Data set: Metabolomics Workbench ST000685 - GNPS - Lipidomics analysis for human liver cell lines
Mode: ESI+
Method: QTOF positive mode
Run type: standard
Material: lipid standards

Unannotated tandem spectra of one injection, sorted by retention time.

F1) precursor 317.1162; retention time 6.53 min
(84.0808, 2)
(98.9743, 8)
(154.9307, 4)
(214.9509, 4)
(214.9731, 1)
(222.8786, 9)
(227.1647, 11)
(256.9637, 62)
(257.2461, 5)
(264.2370, 6)
(274.9729, 17)
(275.9366, 1)
(292.9922, 5)
(317.1152, 100)

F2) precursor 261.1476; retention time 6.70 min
(98.9744, 100)
(99.9788, 6)
(116.9837, 4)
(140.0013, 26)
(141.0033, 22)
(158.9963, 13)
(159.0293, 13)
(159.0512, 6)
(159.9959, 10)
(160.0353, 22)
(178.0479, 2)
(201.0600, 23)
(220.0878, 2)

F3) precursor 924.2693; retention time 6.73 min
(221.0842, 1)
(223.0620, 2)
(266.9978, 2)
(281.0503, 6)
(285.0079, 1)
(297.0804, 3)
(299.0603, 1)
(341.0171, 8)
(355.0693, 30)
(359.0274, 2)
(371.1006, 29)
(415.0361, 1)
(429.0884, 24)
(445.1196, 18)
(503.1066, 3)
(519.1376, 4)
(577.1263, 1)
(593.1556, 1)
(651.1443, 1)
(873.2034, 1)
(889.2330, 14)
(921.2819, 1)
(924.2696, 100)

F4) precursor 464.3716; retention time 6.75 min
(74.0974, 58)
(171.1347, 29)
(207.0308, 17)
(223.0652, 6)
(324.9845, 11)
(341.0171, 11)
(372.0984, 20)
(431.0848, 19)
(447.1172, 17)
(464.3729, 100)

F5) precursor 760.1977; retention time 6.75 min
(184.0727, 24)
(223.0632, 7)
(266.9993, 4)
(281.0539, 11)
(297.0828, 4)
(299.0587, 3)
(341.0184, 7)
(353.9452, 2)
(355.0704, 55)
(359.0314, 1)
(369.9291, 4)
(371.1018, 65)
(373.0822, 3)
(429.0912, 16)
(445.1245, 11)
(447.1006, 6)
(700.4794, 5)
(718.5009, 4)
(758.1429, 2)
(760.2040, 100)

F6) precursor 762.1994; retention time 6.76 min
(184.0724, 17)
(207.0362, 4)
(223.0607, 2)
(224.0681, 2)
(225.0599, 3)
(266.9987, 4)
(268.9904, 3)
(281.0475, 4)
(283.0508, 2)
(285.0036, 3)
(297.0806, 4)
(299.0566, 2)
(299.0750, 2)
(301.0569, 2)
(341.0185, 3)
(342.0181, 4)
(355.0696, 15)
(356.0696, 13)
(357.0687, 24)
(371.1004, 21)
(372.1016, 19)
(373.0993, 24)
(429.0916, 7)
(430.0995, 7)
(431.0822, 8)
(445.1195, 3)
(447.1086, 6)
(762.1991, 100)

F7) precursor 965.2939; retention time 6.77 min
(59.0621, 4)
(59.0713, 1)
(820.4304, 2)
(903.5343, 2)
(905.4255, 12)
(905.4507, 3)
(905.4634, 1)
(905.5356, 1)
(965.2977, 100)

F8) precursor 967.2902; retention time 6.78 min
(59.0627, 5)
(577.5001, 3)
(822.4186, 2)
(882.4275, 4)
(907.4053, 6)
(907.4733, 4)
(967.3039, 100)

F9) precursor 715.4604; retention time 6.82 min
(136.9292, 1)
(192.9556, 1)
(389.1791, 1)
(407.1906, 1)
(443.7768, 1)
(445.2027, 15)
(463.2123, 11)
(481.2306, 1)
(579.5298, 3)
(617.4905, 2)
(715.4603, 100)

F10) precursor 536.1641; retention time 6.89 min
(73.0472, 2)
(147.0644, 12)
(149.0436, 6)
(207.0304, 2)
(221.0844, 7)
(223.0622, 4)
(265.0200, 4)
(281.0509, 86)
(297.0810, 2)
(299.0616, 23)
(326.9654, 13)
(341.0167, 13)
(344.9776, 3)
(359.0249, 2)
(415.0350, 24)
(503.1060, 35)
(519.1383, 31)
(536.1650, 100)

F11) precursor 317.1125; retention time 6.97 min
(88.1126, 2)
(98.9741, 8)
(128.9511, 3)
(154.9317, 2)
(172.9421, 1)
(196.9545, 2)
(198.9581, 4)
(214.9499, 3)
(215.0594, 2)
(216.9605, 1)
(241.1033, 2)
(256.9627, 64)
(257.2505, 3)
(258.2518, 5)
(274.9743, 18)
(274.9955, 2)
(292.9880, 2)
(298.8928, 1)
(298.9582, 2)
(298.9826, 2)
(299.1547, 3)
(299.1787, 6)
(299.2194, 2)
(317.1141, 100)

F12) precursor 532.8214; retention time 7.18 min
(252.2661, 20)
(264.2682, 100)
(270.2711, 3)
(282.2793, 29)
(504.5081, 12)
(515.4641, 8)
